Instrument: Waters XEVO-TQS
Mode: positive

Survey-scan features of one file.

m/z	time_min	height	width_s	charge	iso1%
149.208	9.04	6.4e5	25	-	-
231.134	9.09	2.3e6	38	-	-
167.065	9.09	8.8e5	47	-	-
385.707	9.09	8.0e5	19	-	-
396.140	9.09	6.2e5	25	-	-
191.259	9.09	5.8e5	41	-	-
448.432	9.09	4.8e5	25	-	-
430.382	9.09	3.1e5	22	-	-
434.863	9.09	3.0e5	51	-	-
422.254	9.14	1.3e6	13	-	-
506.357	9.14	8.9e5	13	-	-
423.150	9.14	4.2e5	28	-	-
231.263	9.19	1.7e6	89	-	-
358.761	9.19	1.6e6	25	-	-
465.969	9.19	1.0e6	44	-	-
507.573	9.19	9.7e5	28	-	-
466.225	9.19	9.7e5	28	-	-
191.067	9.19	8.0e5	25	-	-
369.834	9.19	7.2e5	32	-	-
430.190	9.19	7.1e5	25	-	-
493.043	9.19	6.5e5	19	-	-
279.010	9.19	5.7e5	66	-	-
522.934	9.19	3.5e5	22	-	-
359.081	9.25	1.4e6	32	-	-
394.988	9.25	1.4e6	32	-	-
466.161	9.25	1.1e6	79	-	-
120.150	9.25	1.0e6	63	-	-
119.958	9.25	9.8e5	76	-	-
262.881	9.25	8.3e5	32	-	-
119.894	9.25	6.8e5	16	-	-
465.905	9.25	5.0e5	16	-	-
161.945	9.25	4.9e5	16	-	-
465.777	9.30	1.7e6	13	-	-
118.421	9.30	8.5e5	28	-	-
180.826	9.30	7.8e5	57	-	-
466.289	9.30	5.9e5	51	-	-
358.505	9.30	5.8e5	16	-	-
466.993	9.30	5.7e5	22	-	-
423.022	9.30	5.1e5	25	-	-
500.852	9.30	4.7e5	32	-	-
500.660	9.30	4.7e5	54	-	-
359.145	9.35	1.0e6	13	-	-
190.555	9.35	7.0e5	41	-	-
278.690	9.35	6.9e5	28	-	-
507.637	9.35	6.7e5	60	-	-
395.884	9.35	5.7e5	66	-	-
167.129	9.40	8.6e5	85	-	-
492.723	9.40	8.4e5	44	-	-
507.957	9.40	7.5e5	57	-	-
369.770	9.40	6.7e5	22	-	-
429.550	9.40	5.6e5	28	-	-
432.943	9.40	5.3e5	66	-	-
190.619	9.46	7.8e5	41	-	-
431.855	9.46	7.3e5	38	-	-
359.273	9.46	7.0e5	32	-	-
139.607	9.46	6.7e5	28	-	-
492.979	9.46	5.0e5	44	-	-
230.622	9.51	1.3e6	44	-	-
500.468	9.51	7.5e5	25	-	-
500.596	9.51	6.6e5	76	-	-
149.144	9.56	1.6e6	19	-	-
394.604	9.56	1.3e6	57	-	-
493.107	9.56	1.1e6	16	-	-
507.893	9.56	8.5e5	123	-	-
119.702	9.56	7.4e5	41	-	-
505.588	9.56	5.0e5	38	-	-
394.796	9.62	1.7e6	41	-	-
492.915	9.62	1.1e6	19	-	-
166.617	9.62	9.6e5	32	-	-
546.744	9.62	7.0e5	22	-	-
279.010	9.62	6.6e5	76	-	-
501.300	9.62	6.4e5	25	-	-
166.745	9.67	1.1e6	44	-	-
386.027	9.67	8.3e5	22	-	-
456.945	9.67	7.1e5	28	-	-
514.997	9.67	6.0e5	22	-	-
149.720	9.67	5.7e5	22	-	-
432.687	9.67	5.2e5	25	-	-
119.766	9.72	6.5e5	22	-	-
422.510	9.72	6.4e5	66	-	-
422.446	9.72	6.1e5	22	-	-
191.131	9.77	7.8e5	28	-	-
190.939	9.77	6.2e5	16	-	-
493.812	9.77	5.4e5	25	-	-
505.780	9.77	3.5e5	25	-	-
421.934	9.83	1.4e6	28	-	-
279.202	9.83	1.2e6	19	-	-
466.801	9.83	1.1e6	16	-	-
500.788	9.83	5.6e5	25	-	-
386.155	9.88	8.4e5	28	-	-
119.638	9.88	6.4e5	57	-	-
422.126	9.93	1.9e6	22	-	-
394.924	9.93	1.7e6	35	-	-
167.193	9.93	9.5e5	66	-	-
119.830	9.93	8.8e5	54	-	-
191.195	9.93	6.6e5	51	-	-
457.137	9.93	6.2e5	25	-	-
493.940	9.93	5.9e5	41	-	-
181.082	9.93	4.7e5	44	-	-
148.696	9.98	1.3e6	38	-	-
